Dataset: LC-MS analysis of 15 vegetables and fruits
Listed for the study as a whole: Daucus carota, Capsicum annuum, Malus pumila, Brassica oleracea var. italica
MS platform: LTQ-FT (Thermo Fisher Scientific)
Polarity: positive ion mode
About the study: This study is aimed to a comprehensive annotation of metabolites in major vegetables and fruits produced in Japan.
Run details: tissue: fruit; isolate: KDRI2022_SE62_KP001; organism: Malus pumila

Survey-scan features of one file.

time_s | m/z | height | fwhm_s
780 | 265.091 | 6.8e4 | 37
780 | 186.076 | 5.3e4 | 27
780 | 324.206 | 3.6e4 | 11
783 | 667.228 | 6.9e5 | 24
783 | 973.325 | 2.0e5 | 18
783 | 847.293 | 1.3e5 | 14
783 | 506.178 | 8.7e4 | 18
786 | 343.123 | 1.0e6 | 24
786 | 811.270 | 4.5e5 | 24
789 | 381.079 | 1.4e6 | 42
789 | 388.181 | 7.5e5 | 21
789 | 685.239 | 2.5e5 | 24
789 | 829.286 | 2.1e5 | 27
792 | 360.149 | 1.7e6 | 57
792 | 490.176 | 2.3e5 | 22
792 | 843.097 | 1.7e5 | 19
792 | 365.105 | 9.5e4 | 51
792 | 751.779 | 9.5e4 | 30
795 | 846.310 | 8.3e4 | 45
799 | 163.060 | 3.8e5 | 51
799 | 684.254 | 2.4e5 | 39
799 | 867.233 | 1.2e5 | 30
802 | 723.193 | 3.1e5 | 66
802 | 864.316 | 1.0e5 | 28
802 | 847.067 | 9.9e4 | 42
805 | 522.202 | 6.9e5 | 27
805 | 543.131 | 5.3e5 | 31
805 | 702.264 | 3.7e5 | 49
805 | 671.961 | 1.5e5 | 21
805 | 883.753 | 9.8e4 | 26
805 | 545.133 | 5.9e4 | 17
805 | 885.254 | 5.5e4 | 31
807 | 962.248 | 1.2e5 | 69
807 | 541.142 | 1.1e5 | 29
810 | 315.128 | 3.8e5 | 15
810 | 712.197 | 1.3e5 | 36
810 | 900.203 | 1.1e5 | 16
810 | 967.419 | 9.9e4 | 41
814 | 738.149 | 1.7e5 | 32
814 | 707.223 | 5.2e4 | 16
